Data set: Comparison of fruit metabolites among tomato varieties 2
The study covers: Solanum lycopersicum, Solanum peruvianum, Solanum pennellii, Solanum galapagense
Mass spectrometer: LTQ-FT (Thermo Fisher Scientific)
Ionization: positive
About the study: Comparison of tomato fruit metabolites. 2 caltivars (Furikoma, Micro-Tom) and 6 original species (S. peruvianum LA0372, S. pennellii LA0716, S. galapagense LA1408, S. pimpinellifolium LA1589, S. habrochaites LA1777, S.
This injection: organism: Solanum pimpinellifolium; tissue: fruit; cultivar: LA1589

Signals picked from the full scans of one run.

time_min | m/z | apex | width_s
19.87 | 377.042 | 4.7e4 | 26
19.87 | 249.206 | 3.0e4 | 28
19.99 | 294.264 | 1.6e4 | 48
20.02 | 535.277 | 7.3e4 | 7
20.02 | 495.246 | 2.0e4 | 10
20.18 | 243.116 | 6.7e4 | 11
20.18 | 378.031 | 4.4e4 | 123
20.21 | 243.117 | 8.1e4 | 11
20.21 | 411.114 | 3.9e4 | 8
20.21 | 435.124 | 2.7e4 | 8
20.21 | 143.118 | 1.4e4 | 40
20.24 | 537.126 | 3.2e4 | 22
20.24 | 489.161 | 2.9e4 | 8
20.26 | 310.665 | 6.6e4 | 9
20.26 | 353.124 | 6.3e4 | 7
20.26 | 550.214 | 5.9e4 | 9
20.26 | 347.171 | 4.7e4 | 12
20.26 | 329.160 | 3.3e4 | 7
20.26 | 308.001 | 8.8e3 | 9
20.29 | 715.340 | 3.6e4 | 7
20.29 | 234.116 | 2.3e4 | 8
20.32 | 377.042 | 4.9e4 | 26
20.32 | 395.191 | 1.8e4 | 7
20.35 | 811.401 | 9.9e3 | 12
20.39 | 597.171 | 4.3e4 | 9
20.39 | 445.171 | 1.9e4 | 9
20.39 | 309.998 | 1.3e4 | 7
20.42 | 266.233 | 2.9e4 | 40
20.45 | 376.034 | 5.1e4 | 126
20.45 | 376.042 | 2.7e4 | 19
20.51 | 198.185 | 1.5e4 | 26
20.51 | 609.301 | 1.1e4 | 35
20.54 | 609.270 | 5.9e4 | 52
20.54 | 236.184 | 5.0e4 | 35
20.54 | 609.292 | 3.5e4 | 21
20.54 | 594.401 | 3.0e4 | 8
20.54 | 378.039 | 2.8e4 | 27
20.54 | 810.436 | 2.2e4 | 15
20.54 | 224.186 | 1.4e4 | 17
20.57 | 249.206 | 4.9e4 | 32
20.57 | 540.613 | 4.8e4 | 28
20.57 | 1101.699 | 4.1e4 | 30
20.57 | 810.397 | 3.3e4 | 26
20.61 | 469.354 | 2.9e4 | 39
20.61 | 610.213 | 1.3e4 | 38
20.67 | 1108.519 | 7.1e4 | 5
20.70 | 636.412 | 8.7e4 | 9
20.70 | 555.796 | 1.1e4 | 9
20.73 | 462.170 | 1.7e4 | 6
20.76 | 325.114 | 5.4e4 | 9
20.76 | 523.145 | 3.3e4 | 8
20.76 | 685.199 | 2.8e4 | 8
20.79 | 509.297 | 1.7e4 | 9
20.82 | 377.042 | 4.1e4 | 15
20.82 | 143.118 | 1.1e4 | 13
20.85 | 492.188 | 5.9e4 | 9
20.85 | 446.176 | 2.6e4 | 7
20.88 | 581.140 | 1.8e4 | 7
20.88 | 381.176 | 1.6e4 | 7
20.91 | 377.042 | 5.0e4 | 48
20.94 | 1122.539 | 4.0e4 | 7
20.94 | 324.208 | 1.2e4 | 12
20.94 | 378.043 | 8.6e3 | 14
20.97 | 683.184 | 6.1e4 | 12
20.97 | 266.233 | 2.1e4 | 10
20.97 | 309.998 | 1.2e4 | 90
20.97 | 818.415 | 1.0e4 | 13
20.97 | 609.249 | 5.3e3 | 10
20.99 | 842.316 | 1.8e4 | 12
20.99 | 841.384 | 1.5e4 | 12
20.99 | 1118.731 | 1.2e4 | 21
21.05 | 702.190 | 9.1e4 | 7
21.05 | 909.370 | 8.8e4 | 7
21.05 | 492.189 | 5.2e4 | 8
21.05 | 888.256 | 4.9e4 | 8
21.08 | 595.184 | 4.4e4 | 7
21.10 | 387.159 | 4.3e4 | 7
21.10 | 492.180 | 7.3e3 | 6
21.13 | 266.233 | 2.9e4 | 12
21.16 | 236.184 | 5.0e4 | 51
21.16 | 376.044 | 2.1e4 | 19
21.16 | 294.264 | 1.6e4 | 44
21.19 | 476.192 | 7.6e4 | 8
21.19 | 490.223 | 1.6e4 | 11
21.22 | 1024.409 | 9.3e4 | 6
21.22 | 1024.159 | 8.1e4 | 8
21.22 | 504.188 | 3.2e4 | 13
21.26 | 142.098 | 7.5e4 | 11
21.26 | 625.179 | 4.6e4 | 8
21.26 | 1327.629 | 2.8e4 | 14
21.26 | 891.498 | 2.4e4 | 10
21.26 | 506.195 | 1.7e4 | 10
21.29 | 252.087 | 5.1e4 | 8
21.29 | 695.294 | 1.7e4 | 8
21.29 | 195.088 | 1.4e4 | 95
21.32 | 1195.585 | 2.6e4 | 10
21.32 | 198.185 | 1.6e4 | 43
21.35 | 142.098 | 7.6e4 | 20
21.35 | 592.225 | 5.3e4 | 8
21.35 | 839.338 | 4.7e4 | 8
21.35 | 1328.632 | 1.6e4 | 12
21.39 | 871.472 | 3.0e4 | 10
21.39 | 457.156 | 2.3e4 | 18
21.39 | 619.210 | 1.5e4 | 14
21.39 | 377.038 | 7.6e3 | 12
21.46 | 873.489 | 4.1e4 | 13
21.46 | 711.435 | 3.0e4 | 7
21.46 | 951.456 | 2.2e4 | 15
21.46 | 1329.581 | 2.1e4 | 11
21.50 | 567.162 | 5.5e4 | 8
21.50 | 435.130 | 4.6e4 | 13
21.50 | 381.036 | 1.7e4 | 38
21.50 | 143.118 | 1.5e4 | 43
21.53 | 597.182 | 9.1e4 | 10
21.53 | 379.039 | 6.3e4 | 26
21.53 | 521.130 | 1.6e4 | 13
21.53 | 308.001 | 1.3e4 | 59
21.53 | 810.436 | 8.7e3 | 24
21.56 | 665.282 | 3.6e4 | 6
21.56 | 810.883 | 7.7e3 | 24
21.60 | 415.160 | 7.4e4 | 7
21.60 | 319.139 | 2.5e4 | 8
21.60 | 609.293 | 1.9e4 | 30
21.60 | 595.297 | 1.4e4 | 14
21.63 | 1147.084 | 2.0e4 | 11
21.63 | 1123.678 | 1.0e4 | 15
21.63 | 610.214 | 9.9e3 | 71
21.63 | 235.172 | 5.8e3 | 23
21.66 | 198.185 | 1.5e4 | 33
21.69 | 266.233 | 3.5e4 | 51
21.69 | 581.177 | 1.8e4 | 9
21.72 | 597.312 | 4.2e4 | 13
21.72 | 381.036 | 1.5e4 | 25
21.72 | 1119.731 | 1.3e4 | 31
21.72 | 143.118 | 1.1e4 | 9
21.72 | 391.284 | 1.0e4 | 11
21.72 | 236.180 | 6.3e3 | 21
21.81 | 376.042 | 2.1e4 | 49
21.81 | 239.212 | 1.4e4 | 11
21.91 | 377.042 | 5.7e4 | 40
21.91 | 1032.542 | 4.5e4 | 5
21.91 | 457.172 | 1.7e4 | 10
21.91 | 224.186 | 1.3e4 | 92
21.93 | 142.098 | 7.6e4 | 27
21.96 | 537.115 | 6.2e4 | 8
21.96 | 411.113 | 2.5e4 | 13
21.96 | 207.159 | 9.5e3 | 8
22.02 | 433.114 | 8.8e4 | 7
22.02 | 411.114 | 7.2e4 | 7
22.02 | 575.198 | 5.5e4 | 7
22.02 | 236.184 | 5.1e4 | 7
22.02 | 592.225 | 4.6e4 | 7
22.02 | 239.212 | 1.3e4 | 27
22.08 | 839.337 | 3.3e4 | 9
22.08 | 380.037 | 1.1e4 | 11
22.08 | 199.030 | 9.2e3 | 8
22.08 | 143.118 | 8.6e3 | 18
22.08 | 1124.684 | 7.5e3 | 18
22.11 | 266.233 | 2.8e4 | 13
22.11 | 811.921 | 2.6e4 | 25
22.11 | 541.282 | 1.6e4 | 33
22.11 | 818.414 | 1.4e4 | 13
22.11 | 378.043 | 1.0e4 | 27
22.14 | 449.109 | 3.7e4 | 8
22.14 | 291.098 | 2.5e4 | 8
22.14 | 235.182 | 2.2e4 | 26
22.14 | 1118.728 | 2.0e4 | 61
22.14 | 377.034 | 7.2e3 | 18
22.18 | 236.184 | 4.6e4 | 14
22.18 | 532.183 | 2.5e4 | 7
22.18 | 1123.683 | 9.4e3 | 18
22.20 | 198.185 | 1.3e4 | 16
22.20 | 324.208 | 8.0e3 | 15
22.23 | 526.295 | 7.2e4 | 7
22.23 | 457.157 | 6.4e4 | 7
22.26 | 743.221 | 1.4e4 | 11
22.32 | 142.098 | 8.8e4 | 23
22.35 | 273.076 | 5.7e4 | 7
22.41 | 777.163 | 8.8e4 | 11
22.41 | 852.587 | 7.7e4 | 7
22.41 | 970.705 | 6.7e4 | 9
22.41 | 776.561 | 4.1e4 | 9
22.41 | 1079.738 | 3.8e4 | 7
22.41 | 971.453 | 3.7e4 | 9
22.41 | 863.990 | 3.1e4 | 9
22.41 | 436.120 | 1.7e4 | 10
22.41 | 765.532 | 1.6e4 | 9
22.44 | 776.963 | 8.7e4 | 9
22.44 | 1064.981 | 6.2e4 | 9
22.47 | 142.098 | 9.1e4 | 14
22.47 | 834.787 | 8.0e4 | 5
22.47 | 777.362 | 4.3e4 | 14
22.50 | 834.586 | 8.6e4 | 7
22.50 | 742.940 | 8.1e4 | 5
22.50 | 928.176 | 5.9e4 | 7
22.50 | 742.539 | 4.5e4 | 7
22.52 | 330.139 | 1.2e4 | 9
22.55 | 820.373 | 5.5e4 | 9
22.58 | 820.173 | 5.9e4 | 7
22.58 | 610.215 | 9.6e3 | 19
